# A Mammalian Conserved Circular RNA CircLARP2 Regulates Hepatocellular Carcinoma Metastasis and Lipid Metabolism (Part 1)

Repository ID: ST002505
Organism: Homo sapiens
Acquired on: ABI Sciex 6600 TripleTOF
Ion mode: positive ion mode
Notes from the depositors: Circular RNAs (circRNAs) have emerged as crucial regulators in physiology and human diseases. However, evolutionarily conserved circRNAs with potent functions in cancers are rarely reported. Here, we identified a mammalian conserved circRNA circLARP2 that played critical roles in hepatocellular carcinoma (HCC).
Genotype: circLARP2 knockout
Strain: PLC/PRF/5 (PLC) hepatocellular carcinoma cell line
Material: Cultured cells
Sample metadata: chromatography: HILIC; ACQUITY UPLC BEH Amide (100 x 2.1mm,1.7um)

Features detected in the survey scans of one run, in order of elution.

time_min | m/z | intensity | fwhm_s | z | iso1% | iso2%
2.82 | 474.341 | 3.5e3 | 2 | - | - | -
2.82 | 302.138 | 2.8e3 | 4 | - | - | -
2.82 | 434.332 | 2.8e3 | 5 | - | - | -
2.83 | 386.328 | 1.1e4 | 5 | - | - | -
2.83 | 258.109 | 6.4e3 | 8 | - | - | -
2.83 | 263.102 | 6.3e3 | 3 | - | - | -
2.84 | 262.105 | 1.6e4 | 6 | - | - | -
2.84 | 119.034 | 1.4e4 | 10 | 1 | 12 | -
2.84 | 811.672 | 9.8e3 | 7 | 1 | 71 | -
2.84 | 707.585 | 5.7e3 | 9 | - | - | -
2.84 | 399.155 | 5.2e3 | 7 | - | - | -
2.84 | 809.644 | 2.5e3 | 6 | - | - | -
2.85 | 811.659 | 1.2e4 | 9 | 1 | 57 | -
2.85 | 374.321 | 4.0e3 | 4 | - | - | -
2.85 | 454.135 | 2.9e3 | 4 | - | - | -
2.85 | 371.159 | 2.6e3 | 6 | - | - | -
2.85 | 387.324 | 2.4e3 | 6 | - | - | -
2.85 | 542.188 | 2.3e3 | 8 | - | - | -
2.86 | 262.101 | 1.3e4 | 4 | - | - | -
2.86 | 785.651 | 9.1e3 | 6 | 1 | 75 | -
2.86 | 502.117 | 3.7e3 | 4 | - | - | -
2.86 | 219.055 | 2.9e3 | 3 | - | - | -
2.88 | 813.679 | 1.4e4 | 7 | 1 | 54 | 16
2.88 | 436.355 | 1.2e4 | 5 | - | - | -
2.88 | 301.151 | 6.9e3 | 9 | 1 | 18 | -
2.88 | 112.049 | 6.5e3 | 11 | - | - | -
2.88 | 145.076 | 5.2e3 | 7 | - | - | -
2.88 | 293.101 | 4.3e3 | 13 | - | - | -
2.88 | 266.087 | 3.6e3 | 4 | - | - | -
2.88 | 544.188 | 3.5e3 | 4 | - | - | -
2.88 | 382.293 | 3.2e3 | 5 | - | - | -
2.88 | 757.622 | 3.2e3 | 6 | - | - | -
2.88 | 150.056 | 3.0e3 | 10 | - | - | -
2.88 | 295.103 | 2.8e3 | 10 | - | - | -
2.88 | 464.280 | 2.8e3 | 4 | - | - | -
2.88 | 800.665 | 2.7e3 | 5 | - | - | -
2.88 | 746.589 | 2.6e3 | 6 | - | - | -
2.89 | 434.336 | 1.8e4 | 4 | 1 | 34 | -
2.89 | 370.290 | 1.4e4 | 6 | 1 | 27 | -
2.89 | 170.092 | 8.3e3 | 14 | - | - | -
2.89 | 785.642 | 7.1e3 | 8 | - | - | -
2.89 | 312.108 | 6.0e3 | 10 | - | - | -
2.89 | 371.077 | 3.7e3 | 8 | - | - | -
2.89 | 341.300 | 2.7e3 | 3 | - | - | -
2.89 | 437.351 | 2.7e3 | 3 | - | - | -
2.89 | 758.563 | 2.6e3 | 12 | - | - | -
2.89 | 408.316 | 2.5e3 | 5 | - | - | -
2.89 | 446.309 | 2.4e3 | 2 | - | - | -
2.90 | 731.598 | 1.9e4 | 5 | 1 | 49 | -
2.90 | 339.290 | 5.5e3 | 3 | 1 | 37 | -
2.90 | 233.094 | 4.8e3 | 4 | - | - | -
2.90 | 275.141 | 3.9e3 | 6 | - | - | -
2.90 | 263.093 | 3.9e3 | 9 | - | - | -
2.90 | 733.552 | 3.0e3 | 11 | - | - | -
2.90 | 113.035 | 2.8e3 | 8 | - | - | -
2.90 | 762.515 | 2.6e3 | 8 | - | - | -
2.91 | 730.586 | 1.5e4 | 6 | - | - | -
2.91 | 717.583 | 1.3e4 | 6 | 1 | 48 | -
2.91 | 715.568 | 4.5e3 | 6 | - | - | -
2.91 | 329.315 | 4.1e3 | 3 | - | - | -
2.91 | 702.378 | 3.5e3 | 4 | - | - | -
2.91 | 85.909 | 2.7e3 | 82 | - | - | -
2.92 | 685.558 | 1.2e4 | 5 | 1 | 40 | -
2.92 | 683.542 | 4.1e3 | 3 | 1 | 22 | -
2.92 | 173.071 | 2.9e3 | 3 | - | - | -
2.92 | 101.107 | 2.7e3 | 3 | - | - | -
2.92 | 749.540 | 2.6e3 | 4 | 1 | 58 | -
2.92 | 482.318 | 2.5e3 | 5 | - | - | -
2.93 | 347.161 | 1.2e4 | 5 | 1 | 22 | -
2.93 | 763.511 | 2.7e3 | 6 | 1 | 67 | -
2.93 | 715.056 | 2.2e3 | 6 | - | - | -
2.94 | 408.322 | 5.6e3 | 3 | - | - | -
2.94 | 229.025 | 4.7e3 | 5 | - | - | -
2.94 | 678.546 | 4.6e3 | 5 | - | - | -
2.94 | 121.039 | 4.5e3 | 9 | - | - | -
2.94 | 110.072 | 4.4e3 | 15 | - | - | -
2.94 | 687.542 | 4.0e3 | 5 | 1 | 35 | -
2.94 | 204.122 | 3.6e3 | 14 | - | - | -
2.94 | 657.527 | 3.5e3 | 4 | 1 | 43 | -
2.94 | 390.083 | 2.9e3 | 12 | - | - | -
2.95 | 673.522 | 8.7e3 | 4 | 1 | 41 | -
2.95 | 329.151 | 7.4e3 | 8 | - | - | -
2.95 | 761.518 | 5.3e3 | 7 | - | - | -
2.95 | 520.511 | 4.2e3 | 7 | - | - | -
2.95 | 226.081 | 4.0e3 | 9 | - | - | -
2.95 | 218.091 | 3.9e3 | 20 | - | - | -
2.95 | 220.106 | 3.1e3 | 12 | - | - | -
2.95 | 371.081 | 2.7e3 | 6 | - | - | -
2.95 | 174.056 | 2.3e3 | 5 | - | - | -
2.96 | 294.099 | 1.4e4 | 12 | - | - | -
2.96 | 550.380 | 8.3e3 | 7 | - | - | -
2.96 | 260.123 | 8.2e3 | 8 | - | - | -
2.96 | 661.523 | 6.7e3 | 4 | 1 | 53 | 15
2.96 | 158.116 | 4.7e3 | 11 | - | - | -
2.96 | 351.099 | 4.0e3 | 5 | - | - | -
2.96 | 634.474 | 3.9e3 | 5 | 1 | 38 | -
2.96 | 145.074 | 3.3e3 | 22 | - | - | -
2.96 | 334.291 | 3.2e3 | 4 | - | - | -
2.96 | 228.098 | 2.7e3 | 4 | - | - | -
2.96 | 238.103 | 2.7e3 | 7 | - | - | -
